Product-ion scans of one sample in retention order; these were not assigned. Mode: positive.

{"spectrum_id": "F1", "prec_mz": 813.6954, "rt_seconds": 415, "peaks": {"125.0001": 0.050, "184.0739": 1.000, "185.0794": 0.065, "217.0316": 0.033, "321.9370": 0.028, "429.2263": 0.032, "622.0219": 0.034, "690.5434": 0.026, "731.8126": 0.026, "813.6879": 0.261}}

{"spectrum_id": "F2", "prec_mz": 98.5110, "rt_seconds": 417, "peaks": {"77.9968": 0.072, "78.9961": 0.069, "82.9939": 0.093, "87.0026": 1.000, "87.1039": 0.079, "88.0064": 0.158, "96.0079": 0.917, "97.0064": 0.062}}

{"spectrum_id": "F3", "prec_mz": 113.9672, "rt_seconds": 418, "peaks": {"88.9309": 0.023, "90.9464": 1.000, "92.9368": 0.033, "100.9414": 0.400, "108.9596": 0.111}}

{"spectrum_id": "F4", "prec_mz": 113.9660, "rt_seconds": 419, "peaks": {"89.9503": 0.006, "90.9464": 0.390, "91.9482": 0.005, "99.9330": 0.006, "100.9425": 0.177, "108.9568": 0.057, "113.9630": 1.000}}

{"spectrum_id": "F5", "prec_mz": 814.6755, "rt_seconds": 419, "peaks": {"86.0958": 0.032, "165.9901": 0.027, "184.0742": 1.000, "185.0742": 0.045, "210.1540": 0.024, "372.8857": 0.022, "393.9527": 0.028, "622.0443": 0.026, "729.9205": 0.030, "811.5675": 0.023}}

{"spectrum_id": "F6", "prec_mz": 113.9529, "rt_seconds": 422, "peaks": {"89.9641": 0.021, "90.9463": 1.000, "91.9463": 0.016, "100.9423": 0.275, "104.9287": 0.015, "108.9562": 0.169}}

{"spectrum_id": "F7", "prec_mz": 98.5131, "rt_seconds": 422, "peaks": {"77.9985": 0.151, "87.0033": 1.000, "88.9972": 0.097, "90.9441": 0.194, "96.0084": 0.182, "97.0021": 0.091}}

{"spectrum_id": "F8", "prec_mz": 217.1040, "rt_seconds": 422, "peaks": {"91.0526": 0.068, "93.0681": 0.055, "133.9269": 0.478, "141.9639": 0.055, "151.9388": 0.068, "174.9507": 0.060, "175.0938": 0.079, "185.0261": 0.066, "193.9504": 0.049, "217.1057": 1.000}}

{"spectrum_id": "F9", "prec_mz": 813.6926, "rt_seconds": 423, "peaks": {"86.0945": 0.030, "96.0814": 0.021, "98.9822": 0.026, "104.1060": 0.034, "124.9990": 0.023, "184.0734": 1.000, "185.0743": 0.024, "342.3030": 0.020, "811.8720": 0.022, "813.6826": 0.268}}

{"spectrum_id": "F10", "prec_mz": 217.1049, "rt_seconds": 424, "peaks": {"87.0397": 0.035, "133.9326": 0.117, "138.0978": 0.047, "145.0489": 0.059, "151.9384": 0.105, "174.9789": 0.042, "183.0090": 0.042, "193.9743": 0.059, "200.1001": 0.038, "217.1038": 1.000}}

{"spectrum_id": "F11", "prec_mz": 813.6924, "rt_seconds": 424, "peaks": {"124.9987": 0.078, "166.0642": 0.023, "174.9902": 0.021, "184.0731": 1.000, "185.0746": 0.063, "416.7631": 0.021, "768.8899": 0.020, "799.4349": 0.022, "810.5983": 0.021, "813.6903": 0.270}}

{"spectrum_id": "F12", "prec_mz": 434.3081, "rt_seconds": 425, "peaks": {"170.9083": 0.113, "184.0736": 0.290, "199.0594": 0.126, "245.1597": 0.150, "256.0014": 0.324, "264.2498": 0.106, "326.1654": 0.113, "425.2969": 0.362, "425.7962": 0.136, "434.3089": 1.000}}

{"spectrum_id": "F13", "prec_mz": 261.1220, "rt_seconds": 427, "peaks": {"157.9921": 1.000, "167.9769": 0.657, "187.0028": 0.571, "225.8822": 0.486, "229.8630": 0.857, "243.1709": 0.914}}

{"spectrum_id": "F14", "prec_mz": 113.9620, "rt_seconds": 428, "peaks": {"89.9484": 0.014, "90.9464": 0.580, "91.9399": 0.007, "100.9422": 0.223, "108.9573": 0.047, "113.9632": 1.000}}

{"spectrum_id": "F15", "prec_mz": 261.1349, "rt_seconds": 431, "peaks": {"97.0647": 0.082, "134.9736": 0.056, "149.9428": 0.054, "261.1316": 1.000}}

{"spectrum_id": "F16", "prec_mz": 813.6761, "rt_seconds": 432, "peaks": {"119.0756": 0.017, "125.0002": 0.026, "184.0733": 1.000, "185.0853": 0.037, "365.9430": 0.017, "478.3227": 0.020, "480.2552": 0.024, "804.3651": 0.017, "810.5910": 0.034, "813.6843": 0.469}}

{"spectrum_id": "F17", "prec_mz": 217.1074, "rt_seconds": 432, "peaks": {"113.9611": 0.040, "131.9628": 0.065, "133.9257": 0.133, "147.0922": 0.044, "148.9600": 0.055, "151.9373": 0.236, "153.9402": 0.036, "188.0212": 0.049, "189.9622": 0.049, "217.1062": 1.000}}

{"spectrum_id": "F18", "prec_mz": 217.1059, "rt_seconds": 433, "peaks": {"92.9013": 0.075, "132.9629": 0.099, "133.9271": 0.397, "144.0499": 0.140, "151.9372": 0.292, "171.9520": 0.087, "175.1158": 0.146, "194.1184": 0.102, "194.8801": 0.078, "217.1050": 1.000}}

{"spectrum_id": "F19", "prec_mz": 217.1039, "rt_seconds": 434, "peaks": {"92.8987": 0.057, "131.0621": 0.057, "133.9274": 0.281, "151.9365": 0.187, "169.9515": 0.104, "174.9507": 0.184, "174.9990": 0.042, "187.0050": 0.042, "194.9634": 0.062, "217.1050": 1.000}}

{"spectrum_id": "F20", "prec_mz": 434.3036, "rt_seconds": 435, "peaks": {"173.0250": 0.119, "184.0754": 0.304, "256.0083": 0.160, "264.2690": 0.285, "265.2712": 0.253, "293.1932": 0.144, "425.3032": 0.439, "425.7992": 0.731, "426.3018": 0.138, "434.3057": 1.000}}

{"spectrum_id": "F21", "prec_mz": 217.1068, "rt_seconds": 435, "peaks": {"80.9460": 0.055, "92.8949": 0.053, "113.9623": 0.047, "133.9263": 0.561, "135.9245": 0.045, "177.9492": 0.068, "217.1056": 1.000}}

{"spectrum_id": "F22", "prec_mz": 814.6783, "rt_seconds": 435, "peaks": {"124.9976": 0.033, "184.0741": 1.000, "185.0743": 0.062, "289.9509": 0.016, "350.1863": 0.015, "433.3254": 0.016, "434.2875": 0.023, "656.4069": 0.015, "787.3112": 0.025, "814.6893": 0.162}}

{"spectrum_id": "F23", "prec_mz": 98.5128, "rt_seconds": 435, "peaks": {"77.9959": 0.060, "78.9970": 0.054, "81.0688": 0.054, "82.9951": 0.116, "87.0017": 1.000, "90.9424": 0.067, "96.0085": 0.341, "97.0073": 0.062}}

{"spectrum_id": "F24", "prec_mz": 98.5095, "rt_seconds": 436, "peaks": {"76.9999": 0.066, "77.9968": 0.112, "78.9975": 0.047, "86.0065": 0.116, "87.0030": 1.000, "90.9548": 0.049, "96.0067": 0.562}}

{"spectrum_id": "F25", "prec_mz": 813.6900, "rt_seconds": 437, "peaks": {"86.0973": 0.030, "104.1058": 0.031, "124.9994": 0.075, "184.0735": 1.000, "185.0772": 0.038, "191.1183": 0.034, "283.2797": 0.025, "498.9974": 0.027, "723.6795": 0.028, "813.6876": 0.304}}

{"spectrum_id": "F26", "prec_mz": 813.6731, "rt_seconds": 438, "peaks": {"86.0951": 0.052, "124.9981": 0.056, "184.0375": 0.035, "184.0726": 1.000, "185.0775": 0.038, "186.0804": 0.020, "216.0393": 0.021, "453.2104": 0.020, "622.0231": 0.034, "739.7442": 0.021}}

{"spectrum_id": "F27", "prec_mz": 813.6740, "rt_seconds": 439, "peaks": {"124.9996": 0.034, "184.0738": 1.000, "185.0751": 0.019, "514.8215": 0.017, "637.6125": 0.018, "716.3301": 0.017, "729.9461": 0.017, "731.9147": 0.017, "748.9433": 0.017, "810.6017": 0.016}}

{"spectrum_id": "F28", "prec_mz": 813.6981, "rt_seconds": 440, "peaks": {"86.0975": 0.037, "124.9969": 0.020, "153.1287": 0.019, "182.0483": 0.019, "184.0732": 1.000, "185.0738": 0.065, "186.0792": 0.022, "441.3202": 0.019, "461.2649": 0.024, "730.7151": 0.022}}

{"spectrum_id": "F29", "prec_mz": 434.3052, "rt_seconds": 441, "peaks": {"104.1059": 0.078, "105.0430": 0.065, "237.9876": 0.106, "255.9995": 0.093, "258.0053": 0.078, "264.2697": 0.229, "405.7045": 0.080, "425.3033": 0.446, "425.8021": 0.167, "434.3022": 1.000}}

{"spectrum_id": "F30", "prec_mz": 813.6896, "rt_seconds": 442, "peaks": {"86.0931": 0.024, "125.0014": 0.066, "184.0729": 1.000, "185.0794": 0.063, "186.0766": 0.054, "377.2512": 0.019, "401.2063": 0.020, "622.0173": 0.042, "747.7557": 0.020, "813.6890": 0.277}}

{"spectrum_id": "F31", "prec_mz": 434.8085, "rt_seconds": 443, "peaks": {"98.9803": 0.223, "219.8941": 0.129, "237.9925": 0.133, "256.0032": 0.235, "264.2737": 0.125, "284.9555": 0.144, "413.3007": 0.140, "425.3044": 1.000, "425.8026": 0.292, "434.8077": 0.428}}

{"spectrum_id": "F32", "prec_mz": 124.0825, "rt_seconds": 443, "peaks": {"82.0580": 0.075, "90.9456": 0.145, "99.9484": 0.390, "100.9485": 0.101, "109.9426": 0.098, "113.8707": 0.059, "113.9629": 1.000, "114.9600": 0.134, "115.9428": 0.054, "115.9601": 0.070}}

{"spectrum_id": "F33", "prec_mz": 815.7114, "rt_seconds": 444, "peaks": {"86.0923": 0.015, "124.9998": 0.025, "184.0737": 1.000, "185.0750": 0.035, "445.1603": 0.014, "505.7307": 0.015, "673.6171": 0.015, "729.9415": 0.019, "766.1482": 0.014, "813.6909": 0.255}}

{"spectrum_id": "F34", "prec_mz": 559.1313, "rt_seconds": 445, "peaks": {"156.9906": 0.054, "225.0444": 0.085, "225.0619": 0.119, "372.1091": 0.058, "373.0991": 0.314, "434.3067": 0.083, "434.8053": 0.069, "457.2672": 0.064, "493.1061": 0.067, "559.1345": 1.000}}

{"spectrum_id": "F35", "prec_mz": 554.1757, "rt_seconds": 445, "peaks": {"223.0661": 0.323, "225.0402": 0.335, "267.0001": 0.109, "281.0516": 0.145, "285.0027": 0.092, "299.0589": 0.392, "355.0680": 0.356, "371.0992": 1.000, "372.1036": 0.405, "374.0845": 0.096}}

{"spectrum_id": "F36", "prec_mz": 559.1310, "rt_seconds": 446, "peaks": {"224.0688": 0.063, "225.0567": 0.059, "281.0532": 0.074, "355.0709": 0.054, "371.1010": 0.050, "373.1005": 0.142, "374.0981": 0.113, "434.3029": 0.076, "434.8132": 0.071, "559.1312": 1.000}}

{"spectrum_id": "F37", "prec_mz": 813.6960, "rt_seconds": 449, "peaks": {"86.0944": 0.038, "124.9958": 0.049, "184.0408": 0.015, "184.0735": 1.000, "185.0737": 0.067, "231.0241": 0.014, "354.9099": 0.016, "505.2362": 0.013, "737.7693": 0.013, "813.6868": 0.340}}

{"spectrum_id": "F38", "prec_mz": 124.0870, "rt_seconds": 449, "peaks": {"83.0647": 0.096, "99.9454": 0.241, "100.9500": 0.059, "102.9561": 0.039, "109.9436": 0.052, "113.9630": 0.153, "115.9467": 0.047, "124.0851": 1.000}}

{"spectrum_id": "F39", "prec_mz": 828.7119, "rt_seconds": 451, "peaks": {"184.0733": 1.000, "185.0819": 0.130, "239.0474": 0.056, "262.1957": 0.057, "441.2498": 0.057, "488.1029": 0.064, "513.7668": 0.061, "590.0453": 0.052, "825.5320": 0.056, "828.7046": 0.163}}

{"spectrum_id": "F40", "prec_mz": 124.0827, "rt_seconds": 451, "peaks": {"89.9398": 0.105, "90.9456": 0.258, "95.0873": 0.110, "99.9467": 0.560, "112.0200": 0.172, "113.9643": 1.000, "114.9675": 0.153, "115.9375": 0.124, "116.9701": 0.230, "118.9578": 0.191}}

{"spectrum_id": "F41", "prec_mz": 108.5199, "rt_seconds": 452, "peaks": {"81.9962": 0.347, "82.9950": 0.248, "87.0041": 1.000, "91.9983": 0.132, "96.0091": 0.521, "99.9333": 0.215}}

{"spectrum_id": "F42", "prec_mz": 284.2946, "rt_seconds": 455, "peaks": {"158.9971": 0.102, "177.1117": 0.088, "213.8855": 0.143, "214.8910": 0.082, "236.8835": 0.073, "237.0055": 0.079, "241.8842": 0.196, "249.0444": 0.214, "259.8922": 0.129, "284.2906": 1.000}}

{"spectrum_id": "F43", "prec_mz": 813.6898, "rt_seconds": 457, "peaks": {"115.9565": 0.017, "124.9980": 0.041, "184.0742": 1.000, "185.0757": 0.072, "186.0778": 0.016, "317.0170": 0.014, "350.2363": 0.023, "460.8239": 0.018, "622.0375": 0.025, "813.6856": 0.364}}

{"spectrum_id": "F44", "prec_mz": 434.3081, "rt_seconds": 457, "peaks": {"98.9820": 0.147, "123.1145": 0.088, "184.0732": 0.174, "214.9442": 0.097, "255.9974": 0.132, "264.2775": 0.111, "425.3031": 0.641, "425.8160": 0.113, "426.8115": 0.113, "434.3068": 1.000}}

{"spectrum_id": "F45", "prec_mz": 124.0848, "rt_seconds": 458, "peaks": {"74.9451": 0.050, "90.9476": 0.223, "98.9383": 0.081, "99.9445": 0.142, "100.9364": 0.045, "113.9619": 0.337, "114.9624": 0.101, "115.9446": 0.138, "117.9560": 0.047, "124.0868": 1.000}}

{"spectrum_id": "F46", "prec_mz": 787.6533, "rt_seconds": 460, "peaks": {"184.0743": 1.000, "185.0807": 0.092, "283.2494": 0.048, "322.8791": 0.040, "357.0212": 0.048, "359.0823": 0.041, "418.0066": 0.040, "524.4083": 0.045, "636.4855": 0.043, "703.0139": 0.043}}

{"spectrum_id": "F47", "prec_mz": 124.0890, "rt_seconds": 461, "peaks": {"90.9461": 0.093, "99.9477": 0.106, "103.0081": 0.075, "109.9420": 0.041, "112.0142": 0.072, "113.9622": 0.251, "114.9667": 0.108, "115.9420": 0.087, "115.9607": 0.043, "124.0861": 1.000}}

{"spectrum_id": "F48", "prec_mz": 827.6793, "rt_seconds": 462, "peaks": {"184.0726": 1.000, "185.0776": 0.068, "215.1394": 0.058, "257.8360": 0.068, "396.0305": 0.082, "490.7917": 0.060, "520.4413": 0.064, "521.4741": 0.064, "666.8798": 0.064, "761.0021": 0.060}}

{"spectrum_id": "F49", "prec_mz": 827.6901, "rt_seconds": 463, "peaks": {"152.0759": 0.057, "184.0741": 1.000, "185.0758": 0.115, "264.2663": 0.051, "361.1966": 0.043, "429.2549": 0.049, "507.2935": 0.049, "605.0927": 0.063, "810.9922": 0.044, "827.6989": 0.209}}

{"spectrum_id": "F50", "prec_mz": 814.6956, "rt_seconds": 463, "peaks": {"124.9979": 0.040, "184.0737": 1.000, "185.0759": 0.061, "187.0735": 0.015, "189.0457": 0.013, "409.2623": 0.014, "459.2432": 0.015, "514.2375": 0.013, "730.9883": 0.014, "814.6924": 0.095}}

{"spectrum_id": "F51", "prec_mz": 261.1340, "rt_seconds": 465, "peaks": {"156.9603": 0.062, "173.9395": 0.040, "224.8740": 0.053, "230.1354": 0.064, "243.1009": 0.046, "249.1214": 0.086, "261.1308": 1.000}}

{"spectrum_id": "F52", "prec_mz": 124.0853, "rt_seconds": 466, "peaks": {"78.0306": 0.027, "90.9456": 0.084, "91.9486": 0.023, "98.9366": 0.032, "99.9466": 0.188, "108.9596": 0.041, "109.9445": 0.024, "113.9613": 0.214, "115.9630": 0.089, "124.0873": 1.000}}

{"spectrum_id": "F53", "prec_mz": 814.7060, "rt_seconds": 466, "peaks": {"86.0917": 0.015, "124.9983": 0.071, "132.9907": 0.013, "166.0604": 0.019, "183.8079": 0.015, "184.0733": 1.000, "185.0743": 0.051, "187.0876": 0.015, "211.0776": 0.014, "638.3120": 0.014}}

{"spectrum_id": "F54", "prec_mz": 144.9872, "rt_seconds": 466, "peaks": {"85.0402": 0.050, "103.9535": 0.120, "121.9656": 1.000, "123.9652": 0.089, "126.0194": 0.058, "131.9617": 0.531, "132.9494": 0.050}}

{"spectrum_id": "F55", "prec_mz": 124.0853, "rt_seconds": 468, "peaks": {"90.9450": 0.034, "97.0742": 0.025, "99.9455": 0.074, "100.9429": 0.018, "112.9465": 0.021, "113.9633": 0.166, "115.9440": 0.022, "115.9634": 0.043, "117.9580": 0.020, "124.0865": 1.000}}

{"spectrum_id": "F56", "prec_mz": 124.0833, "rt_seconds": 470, "peaks": {"90.9454": 0.025, "96.0443": 0.030, "99.9480": 0.144, "100.9473": 0.043, "101.9407": 0.022, "108.9523": 0.028, "113.9628": 0.303, "115.9649": 0.065, "117.9569": 0.024, "124.0868": 1.000}}

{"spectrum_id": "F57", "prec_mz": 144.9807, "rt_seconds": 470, "peaks": {"121.9642": 1.000, "131.9624": 0.560, "132.9556": 0.119, "144.9802": 0.360}}

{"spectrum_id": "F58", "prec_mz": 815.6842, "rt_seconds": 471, "peaks": {"86.0935": 0.013, "125.0027": 0.061, "184.0737": 1.000, "185.0747": 0.042, "186.0808": 0.019, "582.8579": 0.010, "813.5577": 0.016, "813.6008": 0.013, "813.6886": 0.225}}

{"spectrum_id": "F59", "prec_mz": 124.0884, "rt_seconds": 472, "peaks": {"90.9384": 0.056, "99.9469": 0.079, "100.9449": 0.020, "113.9648": 0.144, "114.9630": 0.034, "115.9264": 0.028, "115.9404": 0.023, "124.0853": 1.000}}

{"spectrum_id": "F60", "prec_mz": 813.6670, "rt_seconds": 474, "peaks": {"125.0028": 0.046, "184.0741": 1.000, "185.0774": 0.078, "213.0338": 0.011, "296.1911": 0.012, "536.5884": 0.014, "652.9726": 0.012, "810.6329": 0.019, "811.5397": 0.013, "811.6743": 0.012}}

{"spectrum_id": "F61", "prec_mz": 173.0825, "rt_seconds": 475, "peaks": {"90.9013": 0.036, "95.0855": 0.045, "108.9128": 0.057, "130.0629": 0.045, "131.9294": 0.217, "132.9343": 0.032, "149.9393": 0.449, "151.9399": 0.061, "155.1251": 0.042, "173.0802": 1.000}}

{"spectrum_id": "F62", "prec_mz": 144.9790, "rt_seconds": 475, "peaks": {"103.9544": 0.035, "121.9649": 1.000, "123.9623": 0.050, "131.9622": 0.228, "144.9805": 0.384}}

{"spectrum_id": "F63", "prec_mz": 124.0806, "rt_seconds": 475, "peaks": {"79.0444": 0.209, "83.0591": 0.291, "90.9476": 0.314, "99.9474": 0.674, "113.9609": 1.000, "114.9640": 0.232, "115.9518": 0.221, "116.9674": 0.546, "117.9564": 0.209}}

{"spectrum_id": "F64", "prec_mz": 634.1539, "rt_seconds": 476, "peaks": {"212.9437": 0.146, "223.0659": 0.198, "224.9812": 0.161, "225.0278": 0.156, "357.0679": 0.250, "358.0835": 0.213, "360.0544": 0.141, "381.0578": 0.151, "467.1407": 0.151, "634.1545": 1.000}}

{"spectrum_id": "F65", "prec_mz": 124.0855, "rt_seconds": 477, "peaks": {"98.9406": 0.038, "99.9464": 0.167, "109.9495": 0.052, "113.9622": 0.075, "114.9550": 0.028, "115.9638": 0.032, "124.0862": 1.000}}

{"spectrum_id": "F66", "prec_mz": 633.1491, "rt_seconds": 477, "peaks": {"223.0618": 0.086, "224.0647": 0.115, "225.0627": 0.115, "355.0758": 0.083, "357.0704": 0.115, "358.0663": 0.058, "371.0961": 0.129, "372.0987": 0.161, "373.0969": 0.163, "633.1508": 1.000}}

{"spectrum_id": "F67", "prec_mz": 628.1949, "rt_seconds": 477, "peaks": {"223.0648": 0.283, "225.0438": 0.281, "267.0007": 0.188, "285.0114": 0.214, "299.0588": 0.228, "355.0711": 0.443, "356.0735": 0.221, "371.1000": 1.000, "372.0968": 0.201, "445.1245": 0.228}}

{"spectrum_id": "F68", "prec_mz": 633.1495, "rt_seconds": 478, "peaks": {"115.0823": 0.046, "223.0635": 0.077, "225.0655": 0.080, "286.0180": 0.058, "355.0735": 0.066, "357.0769": 0.082, "371.1007": 0.080, "373.0990": 0.155, "630.4062": 0.058, "633.1525": 1.000}}

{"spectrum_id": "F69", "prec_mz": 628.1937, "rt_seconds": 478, "peaks": {"223.0630": 0.189, "225.0387": 0.227, "243.2285": 0.126, "267.0026": 0.192, "281.0549": 0.145, "299.0636": 0.300, "355.0715": 0.501, "371.0991": 1.000, "372.0967": 0.407, "625.0442": 0.145}}

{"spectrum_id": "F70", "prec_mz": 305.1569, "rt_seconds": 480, "peaks": {"178.1320": 0.057, "184.0844": 0.076, "236.1572": 0.108, "263.1378": 0.111, "265.0304": 0.067, "278.8746": 0.076, "288.8986": 0.064, "303.0809": 0.064, "305.1566": 1.000}}

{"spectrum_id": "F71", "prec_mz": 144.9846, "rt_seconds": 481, "peaks": {"81.0325": 0.040, "102.9408": 0.025, "103.9487": 0.022, "114.0101": 0.039, "118.0659": 0.023, "121.9660": 1.000, "131.8765": 0.019, "131.9620": 0.462, "133.9635": 0.026, "144.9830": 0.345}}

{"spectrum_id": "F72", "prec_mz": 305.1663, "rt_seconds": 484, "peaks": {"90.9736": 0.387, "121.0053": 0.355, "170.9138": 1.000, "193.9686": 0.355, "234.9148": 0.387, "245.8627": 0.484, "247.1159": 0.387, "283.0315": 0.516, "289.9381": 0.645, "303.2582": 0.403}}

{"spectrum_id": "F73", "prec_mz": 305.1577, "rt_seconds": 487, "peaks": {"90.9492": 0.079, "111.0656": 0.058, "149.0692": 0.053, "178.8921": 0.063, "200.9662": 0.063, "208.8455": 0.069, "225.1060": 0.082, "245.0896": 0.050, "253.0746": 0.056, "305.1582": 1.000}}

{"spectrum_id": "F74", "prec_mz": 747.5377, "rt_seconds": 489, "peaks": {"108.0875": 0.684, "118.9722": 0.684, "282.2145": 0.667, "310.3162": 0.597, "421.1514": 0.509, "434.3070": 0.684, "561.3577": 0.597, "670.4510": 0.526, "689.5204": 1.000, "728.4908": 0.544}}

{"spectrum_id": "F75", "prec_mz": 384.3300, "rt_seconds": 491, "peaks": {"132.0483": 0.069, "158.9859": 0.057, "184.0702": 0.117, "187.8537": 0.054, "241.0804": 0.057, "249.9195": 0.057, "335.7854": 0.057, "341.8003": 0.080, "368.1279": 0.060, "384.3313": 1.000}}

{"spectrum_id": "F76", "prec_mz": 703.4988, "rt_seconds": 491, "peaks": {"91.9519": 0.079, "115.0919": 0.090, "186.9551": 0.085, "195.1494": 0.124, "326.8743": 0.082, "332.1786": 0.073, "337.2022": 0.090, "536.0076": 0.079, "701.8551": 0.079, "703.4959": 1.000}}

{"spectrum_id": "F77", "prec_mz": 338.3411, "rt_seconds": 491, "peaks": {"83.0818": 0.130, "114.0986": 0.113, "135.1165": 0.099, "149.1355": 0.152, "198.1888": 0.102, "215.0580": 0.097, "240.2338": 0.135, "321.3267": 0.113, "322.3096": 0.105, "338.3444": 1.000}}

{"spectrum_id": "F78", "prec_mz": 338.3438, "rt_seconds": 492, "peaks": {"112.1519": 0.109, "114.0931": 0.115, "137.0619": 0.096, "163.1445": 0.096, "179.0026": 0.099, "193.1383": 0.131, "303.3048": 0.230, "321.3239": 0.105, "322.3202": 0.160, "338.3411": 1.000}}

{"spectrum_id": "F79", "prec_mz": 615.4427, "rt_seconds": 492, "peaks": {"166.1295": 0.125, "225.9260": 0.105, "227.8971": 0.084, "384.0851": 0.082, "448.8325": 0.082, "454.8395": 0.079, "475.9987": 0.079, "553.2363": 0.107, "613.3196": 0.153, "615.4453": 1.000}}

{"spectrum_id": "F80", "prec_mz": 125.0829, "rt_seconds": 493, "peaks": {"83.0615": 0.252, "116.9692": 0.268, "125.0866": 1.000}}

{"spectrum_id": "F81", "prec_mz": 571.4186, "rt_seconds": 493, "peaks": {"125.0015": 0.115, "138.0641": 0.093, "189.0034": 0.112, "425.3370": 0.090, "449.8149": 0.083, "490.0077": 0.087, "542.7894": 0.122, "569.2387": 0.135, "569.5242": 0.093, "571.4200": 1.000}}

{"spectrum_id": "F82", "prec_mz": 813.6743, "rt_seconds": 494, "peaks": {"125.0009": 0.036, "184.0738": 1.000, "185.0775": 0.101, "264.2708": 0.014, "321.8699": 0.015, "351.8934": 0.015, "392.1837": 0.014, "811.8232": 0.014, "811.8782": 0.016, "813.6849": 0.243}}

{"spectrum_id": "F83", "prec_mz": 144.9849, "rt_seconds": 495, "peaks": {"103.9541": 0.027, "121.9648": 1.000, "122.9709": 0.022, "131.9319": 0.028, "131.9608": 0.598, "133.9503": 0.026, "144.9822": 0.400}}

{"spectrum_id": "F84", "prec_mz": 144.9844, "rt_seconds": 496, "peaks": {"121.9657": 1.000, "123.9630": 0.029, "131.9603": 0.302, "144.9813": 0.442}}

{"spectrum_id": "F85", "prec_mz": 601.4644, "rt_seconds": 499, "peaks": {"175.1255": 0.070, "206.1460": 0.058, "233.1758": 0.068, "244.1695": 0.063, "598.3729": 0.057, "599.0309": 0.058, "599.2579": 0.070, "599.3206": 0.073, "599.4377": 0.167, "601.4679": 1.000}}

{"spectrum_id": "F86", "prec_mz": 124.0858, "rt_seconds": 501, "peaks": {"83.0579": 0.030, "99.9462": 0.036, "112.9518": 0.012, "113.9619": 0.033, "124.0862": 1.000}}

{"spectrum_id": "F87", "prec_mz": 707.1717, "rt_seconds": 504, "peaks": {"355.0650": 0.100, "358.0760": 0.083, "372.1022": 0.094, "373.0976": 0.097, "431.0846": 0.076, "445.1190": 0.071, "447.1187": 0.094, "448.1159": 0.095, "704.5981": 0.088, "707.1667": 1.000}}

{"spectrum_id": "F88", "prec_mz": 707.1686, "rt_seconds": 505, "peaks": {"285.0068": 0.058, "299.0638": 0.105, "300.0634": 0.063, "355.0737": 0.064, "357.0755": 0.068, "371.1040": 0.120, "372.1040": 0.071, "373.1037": 0.107, "431.0981": 0.064, "707.1672": 1.000}}

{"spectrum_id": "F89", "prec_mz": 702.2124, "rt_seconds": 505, "peaks": {"223.0634": 0.660, "281.0496": 0.485, "285.0115": 1.000, "299.0641": 0.699, "355.0648": 0.599, "360.0271": 0.385, "371.0992": 0.945, "372.1023": 0.657, "429.0900": 0.401, "445.1258": 0.489}}

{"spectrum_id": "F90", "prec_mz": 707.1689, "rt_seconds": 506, "peaks": {"355.0807": 0.097, "357.0708": 0.113, "372.1039": 0.095, "373.1021": 0.229, "425.2486": 0.091, "431.0895": 0.082, "445.1186": 0.088, "447.1255": 0.090, "448.1148": 0.106, "707.1685": 1.000}}

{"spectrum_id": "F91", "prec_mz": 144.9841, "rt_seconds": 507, "peaks": {"98.0958": 0.012, "103.9565": 0.016, "121.9654": 1.000, "123.9620": 0.030, "124.1241": 0.013, "131.9617": 0.385, "132.0675": 0.012, "133.9594": 0.033, "144.9819": 0.380}}

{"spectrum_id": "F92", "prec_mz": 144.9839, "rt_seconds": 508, "peaks": {"103.9546": 0.013, "121.9657": 1.000, "122.9628": 0.025, "123.9599": 0.029, "131.9609": 0.385, "133.9644": 0.013, "144.9814": 0.418}}

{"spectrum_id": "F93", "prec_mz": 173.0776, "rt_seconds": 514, "peaks": {"90.9016": 0.053, "91.0502": 0.040, "108.9124": 0.029, "114.9798": 0.037, "131.9312": 0.136, "133.9185": 0.085, "149.9389": 0.080, "173.0797": 1.000}}

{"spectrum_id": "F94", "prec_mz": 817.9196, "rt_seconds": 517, "peaks": {"86.0939": 0.050, "124.9934": 0.063, "184.0740": 1.000, "185.0761": 0.172, "404.7259": 0.059, "813.6756": 0.077, "814.6818": 0.171, "815.6807": 0.084, "816.0607": 0.058, "817.9105": 0.093}}

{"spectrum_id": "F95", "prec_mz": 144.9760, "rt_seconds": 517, "peaks": {"121.9652": 1.000, "123.9667": 0.012, "127.0742": 0.011, "130.0536": 0.014, "131.0843": 0.011, "131.9619": 0.362, "132.9657": 0.013, "133.9601": 0.043}}

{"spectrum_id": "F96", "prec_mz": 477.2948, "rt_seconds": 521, "peaks": {"173.0766": 0.217, "307.1510": 0.213, "309.1112": 0.318, "365.1713": 0.942, "366.1677": 0.248, "421.2257": 0.345, "422.2360": 0.368, "475.3147": 0.357, "475.4025": 0.380, "477.2914": 1.000}}

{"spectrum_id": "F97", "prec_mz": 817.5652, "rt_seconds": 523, "peaks": {"99.0767": 0.076, "125.0022": 0.140, "157.1192": 0.072, "184.0732": 1.000, "185.0746": 0.117, "243.1624": 0.067, "813.7045": 0.109, "814.6864": 0.217, "815.6971": 0.159, "817.5679": 0.138}}

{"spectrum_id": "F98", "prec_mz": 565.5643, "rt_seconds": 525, "peaks": {"281.2935": 0.172, "282.2817": 0.350, "286.2197": 0.061, "309.3210": 0.066, "310.3104": 0.502, "311.3210": 0.142, "312.3224": 0.070, "327.3386": 0.242, "563.3668": 0.093, "565.5703": 1.000}}

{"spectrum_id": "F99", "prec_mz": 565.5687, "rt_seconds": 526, "peaks": {"281.2974": 0.245, "282.2790": 1.000, "283.2873": 0.149, "285.2033": 0.231, "299.2962": 0.138, "309.3253": 0.273, "310.3138": 0.504, "311.3187": 0.399, "327.3394": 0.182, "565.5693": 0.937}}

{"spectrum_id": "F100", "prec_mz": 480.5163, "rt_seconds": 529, "peaks": {"99.1165": 0.105, "203.9344": 0.070, "256.2516": 0.081, "257.2670": 0.062, "271.1646": 0.065, "347.9971": 0.062, "421.1933": 0.076, "438.7327": 0.070, "442.2338": 0.076, "480.5139": 1.000}}

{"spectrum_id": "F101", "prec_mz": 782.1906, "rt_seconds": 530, "peaks": {"147.0681": 0.118, "173.1249": 0.123, "233.1763": 0.126, "285.0138": 0.193, "299.0598": 0.142, "357.0705": 0.120, "359.0594": 0.110, "373.1027": 0.251, "635.4236": 0.110, "782.1889": 1.000}}

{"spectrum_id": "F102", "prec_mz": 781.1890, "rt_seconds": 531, "peaks": {"225.0438": 0.138, "300.0621": 0.181, "355.0610": 0.215, "357.0687": 0.136, "371.0993": 0.172, "372.1065": 0.308, "373.0905": 0.195, "445.1169": 0.122, "447.1120": 0.195, "781.1873": 1.000}}

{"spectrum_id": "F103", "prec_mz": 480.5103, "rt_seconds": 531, "peaks": {"121.0631": 0.052, "168.1200": 0.052, "178.0795": 0.045, "187.0344": 0.056, "284.2890": 0.047, "326.9771": 0.056, "327.1855": 0.056, "372.2689": 0.064, "477.6573": 0.056, "480.5136": 1.000}}

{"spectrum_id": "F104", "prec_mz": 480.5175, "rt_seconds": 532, "peaks": {"95.0846": 0.054, "108.0933": 0.056, "123.1183": 0.060, "228.2277": 0.054, "256.2598": 0.071, "284.2858": 0.062, "350.7957": 0.052, "375.2301": 0.067, "419.2285": 0.052, "480.5131": 1.000}}

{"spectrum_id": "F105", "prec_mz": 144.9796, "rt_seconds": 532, "peaks": {"102.1036": 0.010, "121.9656": 1.000, "122.9682": 0.018, "123.9628": 0.025, "131.9606": 0.204, "144.9819": 0.344}}

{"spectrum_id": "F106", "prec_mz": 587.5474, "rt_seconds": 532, "peaks": {"82.9432": 0.040, "116.0325": 0.030, "267.9330": 0.031, "309.3330": 0.040, "509.2494": 0.032, "531.2332": 0.040, "558.0216": 0.102, "566.5184": 0.031, "585.3663": 0.065, "587.5521": 1.000}}

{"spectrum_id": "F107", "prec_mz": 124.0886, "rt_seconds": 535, "peaks": {"81.0561": 0.007, "82.0644": 0.005, "82.9392": 0.009, "83.0590": 0.012, "99.9460": 0.007, "115.9527": 0.014, "124.0864": 1.000}}

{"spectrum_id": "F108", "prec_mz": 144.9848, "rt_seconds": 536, "peaks": {"103.9549": 0.014, "108.0881": 0.010, "121.9655": 1.000, "122.9697": 0.018, "123.9666": 0.018, "131.9611": 0.281, "133.9552": 0.020, "144.9822": 0.375}}

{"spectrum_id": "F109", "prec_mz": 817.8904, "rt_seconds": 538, "peaks": {"87.0425": 0.127, "137.1035": 0.150, "175.1338": 0.178, "184.0762": 0.949, "208.1356": 0.137, "467.3022": 0.198, "492.3253": 0.140, "583.8876": 0.172, "813.6600": 0.178, "817.8956": 1.000}}

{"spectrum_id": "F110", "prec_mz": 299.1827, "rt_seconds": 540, "peaks": {"129.9844": 0.077, "190.8742": 0.055, "206.8663": 0.055, "214.0965": 0.068, "229.1440": 0.096, "239.1576": 0.113, "280.1287": 0.058, "299.1852": 1.000}}

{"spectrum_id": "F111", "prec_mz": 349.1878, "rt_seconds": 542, "peaks": {"80.9500": 0.072, "247.1197": 0.066, "289.1479": 0.051, "331.1614": 0.111, "347.1404": 0.081, "347.1706": 0.243, "349.1834": 1.000}}

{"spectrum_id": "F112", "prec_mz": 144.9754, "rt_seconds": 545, "peaks": {"118.9668": 0.015, "121.9651": 1.000, "122.0058": 0.014, "123.9612": 0.059, "131.9609": 0.386, "132.9606": 0.030}}

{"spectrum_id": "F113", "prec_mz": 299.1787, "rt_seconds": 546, "peaks": {"119.0851": 0.079, "147.1177": 0.076, "183.0866": 0.063, "184.8737": 0.079, "212.0778": 0.069, "231.0911": 0.116, "256.0808": 0.053, "299.1805": 1.000}}

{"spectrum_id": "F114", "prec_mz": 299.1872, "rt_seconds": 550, "peaks": {"133.0886": 0.286, "137.0955": 0.286, "139.0810": 0.338, "168.0701": 0.273, "169.1628": 0.325, "239.2473": 0.402, "252.8817": 0.442, "283.1791": 1.000, "297.1710": 0.597, "297.2311": 0.416}}

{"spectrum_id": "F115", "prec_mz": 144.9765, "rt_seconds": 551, "peaks": {"103.9538": 0.023, "121.9649": 1.000, "131.9612": 0.335, "133.9565": 0.012}}

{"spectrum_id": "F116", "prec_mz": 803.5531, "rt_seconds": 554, "peaks": {"118.0915": 0.656, "137.1087": 0.607, "184.0703": 0.541, "233.1761": 0.803, "273.6955": 0.934, "388.7337": 0.557, "496.3210": 0.984, "737.5112": 0.574, "795.5521": 1.000, "801.5676": 0.623}}

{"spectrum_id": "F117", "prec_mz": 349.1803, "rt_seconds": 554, "peaks": {"165.0519": 0.778, "170.9613": 0.778, "177.0122": 1.000, "217.1250": 0.704, "291.1513": 0.704, "307.1382": 0.778, "312.7498": 0.704, "347.1591": 0.778, "347.1856": 0.778, "347.2576": 0.778}}

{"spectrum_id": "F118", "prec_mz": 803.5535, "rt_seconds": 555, "peaks": {"127.0066": 0.147, "175.1344": 0.228, "273.1868": 0.152, "371.2435": 0.237, "400.7938": 0.183, "490.3637": 0.165, "563.3370": 0.156, "801.2404": 0.321, "801.9049": 0.183, "803.5561": 1.000}}

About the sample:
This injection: blank injection
